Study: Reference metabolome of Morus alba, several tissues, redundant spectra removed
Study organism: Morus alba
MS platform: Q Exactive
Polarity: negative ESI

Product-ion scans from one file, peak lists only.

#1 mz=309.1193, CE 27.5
(59.0125; 1000)
(71.0126; 478)
(72.9917; 50)
(85.0283; 106)
(89.0232; 505)
(101.0232; 363)
(113.0233; 161)
(119.0339; 213)
(129.0547; 199)
(147.0654; 127)
(309.1191; 950)

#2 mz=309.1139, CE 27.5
(69.0333; 129)
(83.0489; 48)
(85.0284; 95)
(97.0283; 1000)
(111.0805; 63)
(119.0857; 120)
(125.0963; 74)
(137.0963; 490)
(171.1018; 865)
(185.1179; 81)
(195.1384; 56)
(211.1333; 67)
(221.1184; 90)
(239.1284; 116)
(273.1862; 88)
(291.1967; 652)
(309.1136; 282)

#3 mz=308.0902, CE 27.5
(124.0156; 62)
(135.0442; 1000)
(136.0474; 92)
(151.0392; 109)
(179.0343; 86)
(180.0377; 76)

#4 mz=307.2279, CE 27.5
(96.9588; 15)
(289.1813; 7)
(307.2277; 1000)

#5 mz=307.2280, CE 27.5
(59.0124; 54)
(97.0643; 37)
(121.0644; 36)
(123.0806; 70)
(151.1119; 296)
(153.1274; 60)
(177.1278; 100)
(179.1443; 57)
(197.1178; 161)
(199.1332; 47)
(205.1591; 45)
(231.2112; 46)
(275.2016; 885)
(276.2043; 73)
(289.1815; 133)
(307.2278; 1000)

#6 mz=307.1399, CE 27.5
(59.0125; 587)
(71.0125; 296)
(73.0281; 42)
(83.0126; 34)
(85.0281; 83)
(89.0232; 244)
(99.0804; 260)
(101.0232; 230)
(113.0233; 121)
(119.0339; 106)
(127.0756; 46)
(143.0527; 37)
(145.0861; 815)
(307.1399; 1000)

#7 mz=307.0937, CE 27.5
(59.0125; 88)
(71.0127; 55)
(72.0442; 203)
(73.0283; 43)
(87.0552; 196)
(88.0393; 157)
(91.0543; 117)
(97.0397; 56)
(99.0554; 55)
(100.0393; 1000)
(101.0232; 47)
(115.0502; 903)
(134.0366; 44)
(135.0444; 87)
(144.0293; 435)
(147.0448; 49)
(176.0707; 136)
(201.1021; 112)
(235.1085; 533)
(245.0928; 192)
(261.0896; 55)
(263.1044; 82)

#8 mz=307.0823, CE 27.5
(59.0125; 62)
(135.0442; 1000)
(151.0393; 44)
(161.0239; 58)
(179.0343; 759)
(307.0809; 131)

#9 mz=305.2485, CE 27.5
(71.0123; 5)
(303.2317; 9)
(305.2484; 1000)

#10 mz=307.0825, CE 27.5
(59.0125; 314)
(71.0126; 99)
(85.0282; 112)
(89.0231; 42)
(101.0231; 86)
(133.0285; 190)
(135.0442; 1000)
(150.0313; 87)
(161.0235; 567)
(161.0451; 45)
(179.0342; 865)
(265.1291; 48)
(307.0798; 204)

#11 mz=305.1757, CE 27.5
(59.0124; 43)
(71.0489; 374)
(95.0491; 159)
(106.0411; 37)
(109.0648; 190)
(121.0648; 50)
(125.0961; 58)
(135.0805; 191)
(147.0440; 43)
(161.0599; 51)
(165.0912; 111)
(189.1277; 154)
(205.1594; 67)
(233.1176; 75)
(243.1751; 125)
(249.1492; 179)
(269.1547; 34)
(287.1652; 817)
(288.1681; 84)
(305.1757; 1000)

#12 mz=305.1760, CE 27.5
(59.0124; 44)
(71.0489; 401)
(81.0332; 42)
(93.0331; 33)
(95.0490; 211)
(109.0647; 193)
(121.0651; 66)
(125.0962; 70)
(135.0804; 120)
(165.0912; 137)
(185.1176; 39)
(189.1277; 154)
(205.1588; 122)
(233.1183; 74)
(243.1750; 101)
(249.1494; 165)
(261.1857; 35)
(269.1540; 32)
(287.1652; 761)
(288.1693; 56)
(305.1759; 1000)

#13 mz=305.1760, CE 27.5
(59.0125; 52)
(71.0490; 479)
(81.0334; 43)
(95.0491; 232)
(107.0493; 48)
(109.0647; 186)
(121.0650; 57)
(135.0808; 48)
(165.0912; 122)
(189.1279; 187)
(205.1594; 127)
(217.1595; 40)
(233.1171; 87)
(243.1748; 92)
(249.1496; 142)
(273.1848; 63)
(287.1654; 816)
(288.1694; 84)
(305.1767; 1000)

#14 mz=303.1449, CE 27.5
(59.0125; 1000)
(71.0127; 76)
(73.0282; 40)
(85.0283; 43)
(96.9591; 40)
(101.0234; 53)
(122.0601; 68)
(259.1454; 41)
(261.1341; 68)

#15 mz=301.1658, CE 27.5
(183.1384; 1000)
(184.1419; 47)
(227.1283; 44)
(301.1660; 70)

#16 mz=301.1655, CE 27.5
(183.1383; 1000)
(184.1416; 44)
(227.1282; 50)
(301.1657; 73)

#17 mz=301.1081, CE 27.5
(91.0541; 141)
(109.0284; 159)
(121.0285; 118)
(134.0364; 70)
(135.0442; 1000)
(149.0598; 98)
(179.0706; 240)
(301.1096; 58)

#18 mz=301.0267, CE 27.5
(59.0125; 586)
(117.0034; 97)
(159.0140; 1000)
(160.0156; 76)
(201.0250; 242)
(301.0267; 389)

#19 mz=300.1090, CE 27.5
(123.0316; 59)
(138.0551; 1000)
(180.0658; 54)
(300.1090; 118)

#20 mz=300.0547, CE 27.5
(79.9561; 436)
(80.9639; 249)
(106.9795; 54)
(124.0063; 921)
(138.0550; 59)
(285.0313; 243)
(300.0546; 1000)

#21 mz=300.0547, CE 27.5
(79.9560; 117)
(124.0064; 1000)
(300.0548; 94)

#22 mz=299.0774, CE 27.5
(93.0334; 590)
(137.0235; 1000)

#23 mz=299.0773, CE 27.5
(93.0333; 833)
(137.0234; 1000)

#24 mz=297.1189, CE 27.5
(59.0125; 1000)
(71.0125; 725)
(72.9919; 76)
(73.0282; 125)
(75.0076; 47)
(83.0127; 46)
(85.0282; 231)
(89.0232; 748)
(101.0232; 476)
(113.0233; 244)
(119.0339; 279)
(135.0441; 136)
(135.0653; 315)
(143.0343; 46)
(161.0446; 116)
(179.0554; 109)
(297.1182; 322)

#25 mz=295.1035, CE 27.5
(59.0125; 1000)
(71.0126; 694)
(72.9919; 51)
(85.0283; 156)
(89.0232; 671)
(95.0127; 41)
(101.0232; 459)
(113.0234; 273)
(119.0339; 260)
(161.0445; 99)
(295.1036; 758)

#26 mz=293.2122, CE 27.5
(57.0333; 9)
(97.0647; 13)
(121.1013; 8)
(123.0802; 6)
(125.0961; 46)
(141.1278; 10)
(149.0958; 14)
(165.1267; 6)
(171.1014; 11)
(185.1175; 97)
(197.1177; 31)
(275.2025; 19)
(293.2123; 1000)

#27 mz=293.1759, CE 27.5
(71.0126; 78)
(177.0912; 61)
(192.1149; 59)
(205.1226; 72)
(220.1464; 467)
(221.1542; 1000)
(222.1580; 60)
(236.1050; 649)
(237.1083; 42)
(293.1755; 60)

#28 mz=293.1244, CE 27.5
(59.0125; 455)
(71.0125; 213)
(85.0283; 45)
(85.0646; 170)
(89.0232; 234)
(101.0232; 149)
(113.0234; 83)
(113.0598; 30)
(119.0339; 102)
(131.0703; 709)
(293.1242; 1000)

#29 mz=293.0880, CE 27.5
(55.0176; 53)
(59.0125; 1000)
(71.0125; 935)
(72.9918; 98)
(73.0282; 310)
(83.0126; 94)
(85.0283; 346)
(87.0077; 97)
(89.0232; 514)
(95.0128; 48)
(99.0075; 93)
(101.0232; 688)
(103.0390; 78)
(113.0233; 381)
(119.0338; 242)
(127.0023; 45)
(131.0340; 305)
(131.0703; 68)
(143.0345; 44)
(159.0291; 71)
(161.0446; 269)
(173.0446; 65)
(191.0554; 111)
(293.0880; 799)

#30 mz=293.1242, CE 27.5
(59.0125; 506)
(71.0125; 258)
(85.0282; 58)
(85.0647; 208)
(89.0232; 286)
(101.0233; 166)
(113.0232; 107)
(113.0598; 44)
(119.0339; 109)
(131.0704; 811)
(293.1242; 1000)

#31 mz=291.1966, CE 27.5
(57.0333; 25)
(93.0698; 12)
(95.0490; 7)
(97.0647; 21)
(121.1012; 110)
(123.0807; 11)
(125.0964; 64)
(141.1274; 13)
(147.0804; 10)
(171.1030; 8)
(185.1177; 143)
(186.1216; 7)
(197.1178; 36)
(209.1176; 19)
(211.1333; 8)
(247.1334; 6)
(247.2062; 10)
(273.1862; 13)
(291.1967; 1000)

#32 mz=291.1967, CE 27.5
(57.0332; 13)
(59.0126; 25)
(71.0489; 288)
(97.0647; 78)
(121.1012; 63)
(125.0962; 39)
(181.1223; 13)
(185.1176; 92)
(197.1177; 18)
(207.1384; 30)
(211.1333; 12)
(219.1386; 35)
(235.1696; 30)
(247.2069; 21)
(273.1860; 20)
(291.1965; 1000)

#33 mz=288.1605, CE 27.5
(108.0444; 42)
(109.0283; 46)
(134.0238; 433)
(135.0319; 87)
(136.0395; 395)
(137.0235; 22)
(149.0471; 19)
(176.0346; 65)
(288.1606; 1000)

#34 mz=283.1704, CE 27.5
(107.0491; 1000)
(163.1120; 964)
(164.1154; 46)
(283.1703; 830)

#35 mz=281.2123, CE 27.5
(59.0125; 50)
(171.1018; 505)
(172.1051; 24)
(263.2014; 588)
(264.2046; 50)
(281.2123; 1000)

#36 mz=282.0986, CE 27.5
(68.0129; 139)
(69.0333; 226)
(71.0126; 40)
(83.0490; 71)
(122.0603; 73)
(123.0317; 87)
(138.0551; 1000)
(152.0708; 89)
(167.0577; 65)
(180.0658; 63)
(192.0659; 583)
(282.0985; 375)

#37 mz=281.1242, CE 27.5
(55.0175; 42)
(59.0125; 947)
(71.0125; 1000)
(72.9917; 66)
(73.0282; 180)
(83.0125; 79)
(85.0282; 340)
(87.0075; 61)
(89.0231; 588)
(95.0127; 41)
(99.0075; 88)
(101.0232; 756)
(113.0232; 360)
(119.0339; 250)
(119.0703; 106)
(133.0495; 60)
(143.0340; 47)
(159.0291; 50)
(161.0446; 359)
(281.1240; 300)

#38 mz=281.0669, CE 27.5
(59.0125; 55)
(71.0126; 62)
(73.0281; 44)
(75.0075; 229)
(87.0075; 305)
(117.0183; 372)
(119.0491; 778)
(135.0289; 640)
(163.0392; 1000)

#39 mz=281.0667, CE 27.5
(93.0333; 882)
(137.0234; 1000)

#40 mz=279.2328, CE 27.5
(279.2328; 1000)

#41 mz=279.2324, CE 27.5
(59.0124; 10)
(69.2873; 21)
(279.2329; 1000)

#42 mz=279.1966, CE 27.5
(57.0332; 28)
(59.0126; 58)
(71.0124; 19)
(96.9590; 126)
(99.0806; 85)
(107.0856; 102)
(123.0804; 30)
(125.0961; 36)
(163.1481; 19)
(171.1018; 287)
(181.1948; 12)
(183.1028; 15)
(185.1167; 58)
(195.1376; 15)
(195.7730; 12)
(197.1180; 13)
(217.1958; 31)
(219.0299; 19)
(235.1700; 66)
(261.1859; 258)
(262.1895; 24)
(279.1963; 1000)

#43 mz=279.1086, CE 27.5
(59.0125; 468)
(71.0125; 233)
(71.0489; 98)
(85.0283; 64)
(89.0232; 217)
(99.0440; 98)
(101.0232; 199)
(113.0234; 106)
(117.0547; 673)
(119.0340; 118)
(159.0651; 30)
(191.0555; 36)
(279.1086; 1000)

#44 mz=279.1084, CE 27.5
(58.0046; 44)
(59.0125; 813)
(71.0126; 441)
(71.0488; 71)
(85.0281; 110)
(89.0232; 364)
(99.0440; 215)
(101.0232; 268)
(113.0233; 129)
(117.0547; 584)
(119.0339; 171)
(179.0558; 33)
(279.1085; 1000)

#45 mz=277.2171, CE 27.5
(59.0125; 13)
(233.2270; 5)
(259.2057; 6)
(275.2020; 5)
(277.2171; 1000)

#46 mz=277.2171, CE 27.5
(59.0124; 14)
(71.0124; 6)
(233.2271; 7)
(259.2069; 6)
(277.2171; 1000)

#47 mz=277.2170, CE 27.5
(59.0125; 17)
(71.0126; 12)
(127.0754; 5)
(233.2276; 6)
(259.2074; 5)
(277.2171; 1000)

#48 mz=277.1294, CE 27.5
(59.0125; 1000)
(71.0126; 87)
(73.0281; 42)
(85.0283; 58)
(101.0232; 72)
(235.1184; 88)

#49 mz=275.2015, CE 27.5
(57.9992; 5)
(59.0125; 53)
(71.0124; 6)
(83.0488; 12)
(177.1641; 30)
(231.1761; 8)
(231.2113; 103)
(232.2152; 11)
(257.1909; 9)
(275.2015; 1000)

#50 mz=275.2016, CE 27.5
(59.0125; 83)
(71.0127; 18)
(83.0491; 12)
(108.9039; 9)
(166.1873; 10)
(177.1642; 31)
(231.2117; 93)
(275.2016; 1000)

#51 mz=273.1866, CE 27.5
(59.0125; 275)
(69.0333; 31)
(82.0047; 32)
(121.0288; 59)
(175.1483; 195)
(178.0264; 29)
(195.1384; 49)
(229.1958; 675)
(230.1990; 64)
(273.1861; 1000)
